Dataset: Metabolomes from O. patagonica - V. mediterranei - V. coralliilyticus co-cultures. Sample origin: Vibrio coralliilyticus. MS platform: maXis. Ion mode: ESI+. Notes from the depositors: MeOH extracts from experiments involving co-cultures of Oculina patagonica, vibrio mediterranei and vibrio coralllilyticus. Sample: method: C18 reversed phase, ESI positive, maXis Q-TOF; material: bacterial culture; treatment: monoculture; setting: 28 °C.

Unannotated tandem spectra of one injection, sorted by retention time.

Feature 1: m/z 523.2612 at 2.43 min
m/z: 102.060, 115.052, 147.078, 183.122, 199.112, 201.126, 217.120, 218.123, 219.122, 226.081, 226.166, 229.115, 231.099, 243.109, 244.130, 245.069, 358.141, 486.233
rel. int.: 6, 6, 9, 6, 8, 19, 100, 9, 8, 9, 6, 6, 12, 7, 7, 6, 14, 6

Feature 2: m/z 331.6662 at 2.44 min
m/z: 102.057, 110.072, 129.106, 130.049, 130.089, 148.063, 185.097, 221.102, 222.105, 223.081, 244.130, 245.171, 249.098, 250.104, 278.118, 306.120, 307.124, 308.127
rel. int.: 10, 10, 6, 5, 5, 6, 5, 41, 6, 12, 4, 6, 65, 7, 5, 100, 13, 5

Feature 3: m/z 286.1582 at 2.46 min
m/z: 120.083, 129.065, 170.118, 175.111, 185.169, 197.129, 199.109, 213.086, 215.138, 216.096, 216.143, 217.137, 225.123, 227.106, 230.113, 243.132, 244.132, 245.125
rel. int.: 12, 4, 7, 7, 4, 37, 6, 18, 100, 4, 17, 5, 15, 4, 9, 25, 4, 4

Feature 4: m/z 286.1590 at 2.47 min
m/z: 110.073, 116.037, 118.089, 120.080, 129.104, 195.115, 197.126, 198.130, 213.087, 215.139, 216.080, 217.089, 217.134, 225.113, 227.102, 230.114, 243.133, 251.151
rel. int.: 6, 8, 7, 16, 6, 8, 16, 5, 27, 100, 5, 6, 7, 9, 9, 6, 29, 6

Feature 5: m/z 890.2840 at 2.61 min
m/z: 217.119, 219.078, 324.160, 376.119, 417.195, 445.138, 528.181, 546.186, 642.320, 644.162, 657.226, 671.323, 675.233, 775.293, 792.299, 887.391, 888.402, 890.282
rel. int.: 45, 57, 59, 48, 40, 43, 63, 71, 42, 34, 44, 100, 73, 34, 93, 39, 71, 49

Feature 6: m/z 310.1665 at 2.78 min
m/z: 104.054, 120.083, 129.103, 130.049, 130.087, 147.113, 209.127, 217.134, 218.139, 226.155, 227.140, 244.166, 245.129, 245.167, 246.131, 251.121, 300.172, 308.105
rel. int.: 20, 8, 15, 4, 13, 26, 3, 46, 6, 13, 4, 100, 11, 14, 4, 6, 3, 7

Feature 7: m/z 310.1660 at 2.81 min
m/z: 104.053, 120.079, 129.104, 130.084, 147.113, 148.117, 217.134, 218.136, 226.155, 235.141, 244.130, 244.166, 245.127, 245.165, 251.125, 252.120, 279.116, 300.172
rel. int.: 22, 8, 11, 8, 18, 6, 25, 6, 22, 6, 6, 100, 12, 15, 20, 6, 10, 16

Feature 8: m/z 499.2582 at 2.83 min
m/z: 110.072, 155.092, 181.096, 187.106, 199.111, 217.118, 218.126, 266.126, 296.160, 314.173, 315.172, 328.679, 346.150, 347.155, 363.177, 446.215, 474.208, 475.212
rel. int.: 8, 9, 7, 9, 8, 100, 7, 13, 7, 79, 9, 9, 35, 9, 43, 26, 93, 19

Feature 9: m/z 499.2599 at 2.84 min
m/z: 187.108, 191.079, 211.142, 215.142, 217.118, 266.126, 272.131, 296.158, 314.171, 315.173, 328.682, 339.201, 346.150, 347.154, 363.173, 446.211, 474.207, 475.209
rel. int.: 7, 8, 7, 13, 100, 14, 6, 13, 51, 17, 6, 6, 34, 10, 34, 32, 96, 11

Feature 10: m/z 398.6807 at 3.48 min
m/z: 120.085, 225.074, 229.153, 267.118, 275.127, 283.091, 284.147, 284.234, 285.128, 317.135, 318.135, 326.145, 327.154, 340.143, 341.158, 349.148, 350.150, 398.686
rel. int.: 4, 6, 5, 4, 13, 5, 6, 4, 20, 10, 5, 100, 7, 10, 6, 15, 7, 21

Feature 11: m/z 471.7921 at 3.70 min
m/z: 110.072, 116.070, 136.077, 143.119, 155.084, 178.134, 183.151, 211.143, 217.134, 223.161, 226.153, 229.154, 235.142, 245.116, 251.148, 252.137, 315.213, 447.278
rel. int.: 39, 100, 30, 28, 30, 34, 77, 58, 32, 27, 27, 70, 31, 50, 45, 27, 29, 39

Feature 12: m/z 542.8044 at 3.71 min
m/z: 183.148, 197.129, 201.127, 212.104, 215.141, 217.138, 229.155, 230.115, 263.140, 264.139, 296.197, 298.174, 331.164, 337.223, 360.191, 361.198, 365.212, 395.260
rel. int.: 19, 28, 13, 49, 18, 14, 39, 38, 100, 26, 19, 17, 12, 19, 78, 35, 14, 19

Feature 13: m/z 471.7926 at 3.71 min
m/z: 110.072, 116.072, 136.078, 167.082, 183.150, 197.131, 211.145, 217.140, 223.159, 235.162, 245.133, 263.142, 279.142, 337.222, 347.113, 378.209, 408.213, 447.278
rel. int.: 22, 19, 100, 18, 63, 18, 23, 24, 21, 17, 18, 24, 19, 24, 18, 16, 17, 23

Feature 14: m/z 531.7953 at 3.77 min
m/z: 127.086, 155.082, 183.114, 183.151, 195.113, 212.106, 215.141, 216.138, 229.155, 230.113, 230.159, 245.131, 284.125, 308.195, 331.169, 391.239, 409.245, 509.317
rel. int.: 15, 28, 45, 20, 11, 14, 97, 12, 100, 18, 14, 10, 11, 22, 11, 10, 16, 9

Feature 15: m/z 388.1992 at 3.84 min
m/z: 171.152, 175.083, 177.100, 229.139, 256.123, 296.161, 297.144, 320.149, 332.181, 340.148, 346.669, 352.161, 361.667, 368.675, 369.693, 370.186, 376.159, 379.680
rel. int.: 83, 29, 98, 29, 35, 28, 40, 31, 40, 25, 53, 30, 66, 100, 39, 27, 42, 32

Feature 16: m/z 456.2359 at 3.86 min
m/z: 110.069, 116.078, 136.076, 137.081, 218.137, 229.154, 235.146, 236.153, 251.151, 292.129, 383.235, 393.705, 405.209, 432.197, 435.221, 439.189, 449.219, 450.238
rel. int.: 13, 11, 100, 20, 12, 21, 19, 18, 15, 15, 28, 12, 32, 12, 14, 14, 11, 11

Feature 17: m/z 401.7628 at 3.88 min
m/z: 110.072, 166.062, 183.148, 211.143, 221.103, 223.155, 229.155, 233.141, 234.123, 249.099, 251.149, 279.149, 319.210, 362.182, 364.235, 365.233, 376.196, 377.195
rel. int.: 15, 20, 27, 33, 15, 41, 65, 13, 58, 14, 100, 23, 18, 18, 42, 14, 42, 13

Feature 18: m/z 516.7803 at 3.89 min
m/z: 116.071, 120.080, 169.132, 171.078, 197.129, 212.100, 219.080, 230.114, 245.114, 251.155, 279.142, 296.194, 298.181, 348.201, 358.218, 392.230, 455.274, 461.277
rel. int.: 91, 25, 27, 100, 54, 23, 64, 31, 75, 28, 37, 25, 25, 57, 22, 69, 23, 25

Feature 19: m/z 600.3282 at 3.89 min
m/z: 136.078, 183.149, 199.107, 212.101, 213.085, 217.128, 227.105, 229.155, 235.147, 245.127, 252.136, 329.183, 337.225, 338.228, 344.177, 365.216, 455.265, 583.333
rel. int.: 18, 21, 20, 35, 18, 26, 23, 35, 30, 53, 32, 100, 42, 26, 33, 51, 29, 27

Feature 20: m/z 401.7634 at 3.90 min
m/z: 110.070, 116.067, 166.058, 183.148, 211.144, 223.155, 229.154, 234.121, 249.100, 251.150, 279.143, 334.187, 346.218, 348.205, 362.184, 363.186, 364.238, 376.196
rel. int.: 21, 14, 19, 12, 22, 22, 63, 12, 28, 100, 18, 12, 12, 16, 25, 18, 45, 48

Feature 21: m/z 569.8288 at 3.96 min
m/z: 120.080, 197.128, 199.104, 211.143, 212.102, 213.159, 214.162, 227.103, 229.156, 245.119, 261.156, 324.189, 342.183, 358.200, 359.210, 455.266, 472.306, 555.328
rel. int.: 19, 26, 21, 25, 18, 37, 19, 61, 58, 100, 19, 19, 73, 41, 24, 52, 19, 26

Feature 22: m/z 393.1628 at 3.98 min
m/z: 116.068, 120.080, 136.077, 207.099, 234.114, 237.128, 242.120, 248.096, 266.118, 270.975, 275.119, 283.076, 322.138, 324.151, 337.654, 338.149, 384.146, 393.163
rel. int.: 17, 24, 9, 11, 11, 10, 16, 10, 30, 9, 29, 9, 22, 15, 30, 25, 14, 100

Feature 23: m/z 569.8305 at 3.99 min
m/z: 120.080, 171.150, 183.152, 211.145, 213.160, 217.133, 227.105, 230.114, 244.128, 245.114, 246.125, 342.180, 358.201, 427.265, 455.257, 456.272, 554.338, 566.297
rel. int.: 11, 32, 22, 20, 26, 23, 42, 11, 38, 100, 13, 21, 22, 17, 36, 12, 11, 11

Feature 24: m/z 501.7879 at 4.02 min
m/z: 127.087, 136.081, 185.164, 186.166, 211.137, 213.158, 217.132, 218.144, 223.154, 229.154, 230.114, 230.152, 245.125, 286.175, 376.222, 383.230, 399.197, 409.204
rel. int.: 15, 32, 56, 19, 12, 25, 25, 13, 16, 100, 17, 20, 25, 26, 13, 18, 14, 12

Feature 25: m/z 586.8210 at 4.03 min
m/z: 136.075, 166.084, 171.150, 183.149, 215.139, 217.135, 219.142, 227.097, 229.125, 229.157, 245.112, 342.181, 392.184, 455.259, 472.289, 486.267, 583.323, 584.333
rel. int.: 18, 20, 24, 18, 19, 19, 29, 26, 17, 36, 100, 33, 32, 37, 33, 38, 67, 38

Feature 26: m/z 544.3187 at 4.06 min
m/z: 110.071, 116.071, 120.082, 127.086, 155.082, 183.147, 207.161, 211.143, 217.147, 229.162, 230.115, 279.138, 302.151, 340.185, 348.201, 359.709, 392.231, 461.295
rel. int.: 21, 76, 23, 35, 100, 26, 28, 49, 28, 33, 28, 40, 25, 28, 83, 22, 53, 38

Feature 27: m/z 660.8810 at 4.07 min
m/z: 169.133, 197.130, 199.108, 227.103, 229.120, 242.152, 245.122, 247.126, 296.198, 342.183, 344.182, 345.185, 395.266, 455.262, 492.320, 555.332, 583.322, 584.328
rel. int.: 9, 13, 14, 42, 10, 6, 6, 7, 22, 14, 100, 18, 10, 9, 5, 6, 36, 8

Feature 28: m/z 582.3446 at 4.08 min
m/z: 147.077, 155.085, 183.148, 211.144, 227.104, 229.153, 244.130, 245.135, 302.155, 310.214, 373.232, 399.195, 409.249, 423.291, 440.250, 485.298, 498.274, 553.331
rel. int.: 12, 16, 9, 12, 22, 12, 100, 17, 11, 10, 6, 5, 6, 8, 10, 6, 7, 7

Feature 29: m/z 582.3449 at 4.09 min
m/z: 147.076, 155.078, 183.149, 183.172, 211.145, 213.149, 229.157, 244.129, 245.133, 254.148, 302.145, 310.208, 352.150, 367.234, 399.217, 407.272, 423.300, 470.285
rel. int.: 13, 11, 24, 9, 18, 6, 21, 100, 24, 6, 5, 10, 8, 8, 11, 8, 6, 12

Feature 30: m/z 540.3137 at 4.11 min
m/z: 141.102, 155.126, 169.133, 196.146, 200.138, 229.163, 263.145, 294.188, 301.150, 306.149, 313.148, 360.165, 360.192, 368.209, 377.221, 431.263, 467.286, 519.211
rel. int.: 22, 17, 20, 18, 37, 29, 100, 19, 18, 21, 20, 33, 96, 20, 19, 17, 20, 17

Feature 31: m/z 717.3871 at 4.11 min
m/z: 229.158, 244.131, 245.113, 246.116, 292.126, 310.139, 342.180, 381.217, 409.209, 410.211, 455.268, 480.278, 481.299, 508.278, 509.279, 583.325, 584.327, 607.353
rel. int.: 6, 7, 100, 13, 6, 18, 13, 22, 51, 9, 13, 11, 6, 29, 8, 48, 14, 14

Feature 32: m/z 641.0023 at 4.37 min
m/z: 203.043, 211.146, 252.806, 255.168, 274.172, 324.169, 325.162, 358.155, 360.207, 392.222, 393.295, 404.253, 408.241, 425.220, 574.279, 602.016, 620.032, 622.027
rel. int.: 35, 30, 28, 25, 30, 28, 33, 29, 27, 30, 24, 28, 33, 30, 28, 100, 31, 39

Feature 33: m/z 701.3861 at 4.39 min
m/z: 169.083, 211.146, 229.154, 233.130, 245.126, 261.123, 286.168, 329.680, 383.233, 511.744, 530.309, 560.287, 573.323, 583.354, 605.331, 627.314, 644.009, 666.366
rel. int.: 13, 11, 100, 12, 28, 12, 31, 17, 39, 12, 15, 13, 17, 12, 15, 12, 83, 13

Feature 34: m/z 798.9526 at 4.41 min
m/z: 195.114, 197.131, 215.149, 218.157, 245.114, 263.140, 327.181, 344.180, 357.232, 359.230, 360.193, 360.236, 371.900, 409.239, 459.255, 467.773, 645.983, 671.409
rel. int.: 16, 15, 24, 18, 36, 27, 15, 50, 17, 17, 100, 16, 16, 19, 16, 17, 18, 18

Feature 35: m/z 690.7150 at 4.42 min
m/z: 172.110, 229.164, 245.111, 246.132, 269.155, 306.147, 342.178, 344.105, 359.202, 450.743, 453.281, 455.275, 472.670, 536.813, 540.005, 583.315, 621.335, 660.543
rel. int.: 24, 20, 100, 20, 17, 18, 20, 19, 17, 19, 18, 24, 18, 17, 17, 20, 26, 17

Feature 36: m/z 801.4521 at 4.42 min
m/z: 229.153, 231.117, 263.143, 310.216, 323.138, 342.194, 344.183, 355.158, 360.193, 361.190, 375.182, 459.260, 459.285, 501.650, 583.335, 583.610, 638.347, 708.697
rel. int.: 22, 18, 16, 19, 16, 16, 25, 18, 100, 31, 22, 18, 16, 18, 19, 16, 40, 23

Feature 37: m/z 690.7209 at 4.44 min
m/z: 183.111, 217.154, 245.113, 279.164, 294.185, 342.212, 344.254, 365.236, 425.225, 433.051, 455.258, 468.284, 477.189, 520.605, 555.343, 583.319, 638.340, 639.350
rel. int.: 17, 22, 100, 15, 17, 15, 15, 15, 16, 16, 20, 32, 16, 19, 15, 33, 18, 16

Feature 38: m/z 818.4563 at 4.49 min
m/z: 116.074, 195.107, 244.132, 310.216, 344.183, 455.253, 472.304, 481.768, 583.334, 612.431, 623.322, 655.306, 663.018, 699.030, 710.415, 711.424, 783.870, 784.379
rel. int.: 19, 14, 14, 14, 100, 16, 14, 14, 29, 16, 14, 13, 15, 14, 45, 16, 18, 22

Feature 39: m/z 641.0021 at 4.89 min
m/z: 99.988, 314.857, 331.205, 347.900, 370.979, 410.767, 416.798, 464.954, 504.741, 510.805, 518.007, 539.998, 562.037, 580.951, 595.125, 602.012, 602.051, 624.189
rel. int.: 25, 21, 28, 34, 20, 22, 34, 21, 23, 22, 21, 22, 20, 22, 20, 100, 43, 21

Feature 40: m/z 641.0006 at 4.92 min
m/z: 152.060, 173.097, 318.949, 338.963, 341.088, 353.914, 393.969, 414.983, 478.158, 498.005, 529.076, 541.022, 558.975, 581.352, 582.006, 602.022, 620.262, 641.009
rel. int.: 15, 17, 21, 17, 16, 16, 19, 17, 18, 17, 17, 21, 16, 16, 17, 100, 16, 26

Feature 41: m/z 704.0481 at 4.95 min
m/z: 136.077, 195.081, 217.846, 233.097, 261.127, 271.185, 279.128, 301.221, 329.994, 416.680, 477.199, 508.882, 563.752, 641.005, 643.953, 644.008, 645.006, 679.805
rel. int.: 8, 7, 8, 7, 7, 11, 10, 7, 7, 12, 9, 9, 8, 7, 12, 100, 28, 9

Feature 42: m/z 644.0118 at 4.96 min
m/z: 199.157, 208.954, 213.084, 299.006, 336.108, 373.965, 383.208, 409.163, 410.162, 482.703, 495.776, 504.050, 517.997, 519.025, 557.357, 602.018, 641.011, 644.014
rel. int.: 15, 17, 18, 16, 13, 14, 18, 18, 16, 15, 13, 14, 31, 16, 15, 50, 15, 100

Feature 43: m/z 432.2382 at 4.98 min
m/z: 105.070, 106.077, 119.046, 121.067, 129.058, 131.083, 132.036, 156.140, 158.154, 232.926, 267.128, 268.103, 291.106, 327.268, 335.279, 337.149, 375.679, 385.056
rel. int.: 100, 52, 9, 54, 13, 12, 9, 12, 12, 10, 8, 9, 11, 9, 12, 12, 11, 12

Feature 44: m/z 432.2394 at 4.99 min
m/z: 105.072, 107.074, 119.053, 121.066, 122.074, 148.951, 168.856, 183.152, 200.018, 214.069, 266.871, 273.168, 290.931, 373.224, 387.194, 429.224
rel. int.: 100, 7, 9, 42, 14, 11, 7, 12, 10, 12, 10, 12, 10, 10, 8, 8

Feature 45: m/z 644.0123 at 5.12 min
m/z: 145.098, 150.969, 258.975, 267.071, 292.863, 302.895, 326.144, 365.127, 393.988, 404.956, 500.969, 517.996, 529.017, 540.034, 571.245, 602.021, 603.032, 644.018
rel. int.: 18, 15, 26, 12, 17, 14, 23, 15, 13, 15, 13, 14, 16, 13, 15, 74, 19, 100

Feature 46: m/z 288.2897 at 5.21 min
m/z: 97.993, 111.081, 116.077, 121.012, 130.064, 190.855, 204.996, 206.096, 220.935, 223.156, 231.064, 244.256, 265.166, 270.282, 283.159, 288.288
rel. int.: 9, 14, 17, 14, 10, 13, 15, 14, 11, 10, 10, 15, 14, 10, 13, 100

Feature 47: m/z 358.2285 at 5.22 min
m/z: 236.104, 237.090, 256.825, 273.154, 283.070, 285.083, 299.146, 332.064, 342.141, 342.193, 342.250, 343.194, 343.218, 358.228
rel. int.: 8, 8, 11, 12, 8, 8, 8, 7, 4, 8, 5, 13, 10, 100

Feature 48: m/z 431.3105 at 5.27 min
m/z: 133.103, 135.078, 136.118, 139.063, 186.120, 207.050, 254.248, 255.246, 268.246, 286.977, 293.210, 298.268, 305.171, 325.123, 343.036, 345.103, 349.073, 404.138
rel. int.: 11, 9, 9, 7, 9, 6, 100, 15, 9, 13, 8, 9, 11, 9, 9, 9, 5, 5

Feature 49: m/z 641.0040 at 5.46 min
m/z: 213.078, 286.968, 287.116, 300.894, 400.909, 437.185, 495.722, 521.081, 542.934, 553.084, 555.017, 557.995, 563.297, 579.987, 602.030, 621.054, 639.241, 640.998
rel. int.: 75, 68, 83, 62, 77, 79, 78, 78, 79, 66, 68, 87, 66, 100, 91, 79, 62, 89

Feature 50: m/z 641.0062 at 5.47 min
m/z: 135.005, 289.130, 305.940, 306.139, 348.866, 353.000, 377.186, 384.718, 399.062, 424.802, 509.808, 538.517, 549.032, 568.128, 582.023, 597.023, 602.022, 616.101
rel. int.: 27, 28, 34, 40, 27, 33, 28, 36, 39, 28, 33, 35, 30, 43, 29, 35, 100, 33

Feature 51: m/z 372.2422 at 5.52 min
m/z: 101.972, 123.115, 194.869, 203.083, 236.129, 240.233, 244.909, 247.864, 250.152, 268.265, 278.099, 291.046, 293.014, 302.869, 310.930, 331.132, 356.218, 372.246
rel. int.: 13, 10, 8, 15, 9, 8, 8, 11, 7, 37, 12, 8, 9, 13, 14, 11, 12, 100

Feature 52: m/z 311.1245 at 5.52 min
m/z: 98.987, 103.056, 109.103, 125.106, 140.022, 142.940, 182.969, 200.925, 247.234, 268.264, 294.105
rel. int.: 10, 7, 9, 13, 13, 10, 8, 9, 9, 100, 9

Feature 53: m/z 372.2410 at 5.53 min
m/z: 100.977, 204.943, 213.967, 228.922, 233.135, 248.918, 248.982, 268.264, 272.931, 277.001, 280.142, 285.946, 309.987, 329.189, 335.254, 356.220, 358.226, 372.243
rel. int.: 15, 11, 10, 10, 7, 9, 8, 20, 8, 8, 21, 11, 10, 9, 9, 17, 10, 100

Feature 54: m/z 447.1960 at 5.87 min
m/z: 221.899, 257.119, 309.064, 365.140, 378.674, 383.152, 384.168, 401.130, 401.175, 402.241, 404.970, 405.164, 419.118, 419.174, 437.195, 438.202, 442.164, 445.313
rel. int.: 8, 6, 10, 21, 10, 10, 14, 10, 18, 8, 7, 11, 7, 38, 11, 8, 9, 100

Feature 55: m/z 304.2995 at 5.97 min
m/z: 181.064, 186.927, 201.172, 212.239, 213.203, 246.865, 285.017, 291.004, 304.304
rel. int.: 8, 6, 6, 89, 4, 5, 6, 4, 100

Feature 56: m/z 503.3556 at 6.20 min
m/z: 138.029, 163.039, 195.014, 230.125, 230.139, 238.169, 277.039, 311.187, 324.190, 393.976, 401.186, 417.142, 418.109, 419.019, 419.185, 433.181, 443.125, 503.356
rel. int.: 6, 11, 8, 13, 14, 10, 16, 6, 10, 6, 16, 8, 8, 8, 9, 6, 8, 100

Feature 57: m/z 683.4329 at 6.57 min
m/z: 205.067, 216.925, 256.179, 266.824, 268.009, 274.947, 285.301, 334.857, 335.094, 351.075, 385.188, 420.316, 442.946, 532.008, 612.337, 643.994, 667.608, 683.430
rel. int.: 13, 20, 15, 16, 12, 15, 14, 13, 11, 17, 11, 11, 12, 12, 12, 11, 11, 100

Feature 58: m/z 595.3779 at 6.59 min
m/z: 152.036, 273.125, 303.146, 323.160, 363.076, 364.055, 376.959, 379.153, 384.740, 387.179, 420.650, 420.729, 430.046, 439.136, 456.074, 509.258, 547.031, 553.250
rel. int.: 100, 91, 73, 51, 59, 40, 98, 62, 52, 73, 43, 51, 86, 96, 66, 52, 67, 70

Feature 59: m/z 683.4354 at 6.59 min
m/z: 166.092, 230.113, 233.033, 243.141, 255.867, 257.104, 313.075, 325.184, 380.900, 383.191, 417.148, 458.892, 495.051, 569.304, 622.944, 642.726, 681.282, 683.433
rel. int.: 10, 9, 13, 8, 8, 9, 7, 14, 6, 6, 9, 9, 9, 17, 7, 12, 8, 100

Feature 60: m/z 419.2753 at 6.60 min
m/z: 112.048, 158.031, 190.085, 199.095, 226.043, 227.117, 293.132, 294.142, 315.208, 318.909, 319.961, 326.022, 328.228, 334.175, 379.161, 416.172, 416.298, 419.273
rel. int.: 5, 7, 8, 7, 4, 5, 14, 5, 6, 8, 7, 6, 3, 5, 3, 6, 5, 100

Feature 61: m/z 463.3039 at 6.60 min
m/z: 99.986, 133.087, 156.080, 173.052, 251.170, 271.028, 299.106, 307.145, 320.910, 337.163, 377.202, 379.157, 393.972, 400.162, 415.187, 425.210, 435.167, 463.306
rel. int.: 5, 8, 7, 5, 5, 7, 6, 7, 5, 6, 8, 17, 4, 6, 5, 4, 5, 100

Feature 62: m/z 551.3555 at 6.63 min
m/z: 109.105, 171.074, 218.058, 230.127, 257.892, 303.146, 331.200, 335.030, 377.163, 384.176, 394.194, 409.141, 419.139, 427.221, 465.234, 479.271, 495.249, 551.359
rel. int.: 4, 10, 5, 5, 4, 5, 5, 4, 5, 6, 4, 4, 4, 6, 5, 5, 4, 100

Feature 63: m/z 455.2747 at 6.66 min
m/z: 121.069, 158.941, 165.082, 196.898, 247.161, 289.205, 303.189, 317.196, 321.240, 367.194, 375.186, 379.217, 389.831, 390.246, 415.266, 455.277
rel. int.: 11, 15, 12, 8, 9, 11, 11, 8, 8, 10, 9, 7, 5, 5, 6, 100

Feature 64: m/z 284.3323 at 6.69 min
m/z: 148.031, 149.141, 254.236, 284.332
rel. int.: 9, 12, 11, 100

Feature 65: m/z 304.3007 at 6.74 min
m/z: 190.884, 230.821, 304.298
rel. int.: 6, 4, 100

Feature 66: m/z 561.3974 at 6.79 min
m/z: 154.892, 164.168, 174.895, 188.920, 210.083, 309.117, 328.100, 342.180, 352.163, 383.213, 433.023, 460.737, 481.231, 481.341, 501.320, 505.253, 553.235, 561.395
rel. int.: 18, 9, 14, 15, 13, 11, 8, 17, 19, 12, 12, 19, 17, 10, 11, 12, 14, 100

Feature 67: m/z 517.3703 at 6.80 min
m/z: 206.880, 208.971, 214.089, 239.867, 257.002, 288.315, 299.186, 315.141, 317.207, 338.923, 339.128, 383.222, 389.043, 447.206, 473.216, 502.988, 513.337, 517.371
rel. int.: 10, 12, 9, 10, 7, 10, 8, 9, 6, 11, 8, 10, 13, 11, 11, 12, 4, 100

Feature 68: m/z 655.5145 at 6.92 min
m/z: 225.137, 231.991, 258.943, 321.848, 337.111, 339.248, 340.255, 341.095, 343.232, 355.224, 357.014, 373.940, 411.250, 438.252, 459.852, 512.313, 577.796, 600.147
rel. int.: 7, 10, 7, 8, 7, 100, 34, 8, 9, 12, 8, 7, 6, 6, 7, 10, 10, 7

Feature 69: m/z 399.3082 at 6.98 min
m/z: 115.960, 126.957, 161.988, 204.976, 208.009, 217.863, 229.919, 250.901, 290.945, 293.178, 307.025, 332.933, 341.207, 353.962, 359.256, 379.322, 399.310
rel. int.: 15, 7, 8, 7, 8, 12, 8, 12, 8, 7, 10, 6, 5, 3, 8, 8, 100

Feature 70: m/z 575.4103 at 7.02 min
m/z: 128.923, 237.050, 316.358, 347.314, 359.249, 426.180, 437.790, 507.000, 519.267, 557.358, 559.215, 572.031, 575.413
rel. int.: 4, 8, 7, 5, 8, 6, 8, 5, 6, 3, 9, 7, 100

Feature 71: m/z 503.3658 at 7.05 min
m/z: 99.075, 133.101, 136.074, 177.170, 252.204, 312.016, 327.230, 357.150, 395.218, 431.193, 445.270, 459.284
rel. int.: 100, 52, 61, 58, 37, 37, 53, 42, 35, 34, 38, 19

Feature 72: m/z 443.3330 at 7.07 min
m/z: 177.977, 189.112, 226.203, 294.196, 317.172, 339.862, 346.132, 350.201, 354.215, 422.354, 440.335, 443.335
rel. int.: 6, 10, 8, 10, 9, 7, 10, 12, 10, 5, 14, 100

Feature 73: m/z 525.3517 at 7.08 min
m/z: 98.987, 157.098, 187.072, 190.908, 203.096, 209.148, 230.001, 262.918, 293.189, 327.204, 355.320, 357.027, 369.824, 389.236, 454.991, 522.344, 522.805, 525.348
rel. int.: 15, 7, 11, 10, 8, 10, 6, 7, 8, 8, 45, 7, 7, 6, 7, 8, 6, 100

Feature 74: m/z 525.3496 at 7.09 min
m/z: 111.113, 173.019, 173.076, 255.161, 296.848, 299.283, 343.217, 355.329, 356.325, 400.760, 435.064, 442.774, 444.916
rel. int.: 26, 22, 32, 26, 16, 15, 12, 100, 20, 13, 22, 11, 27
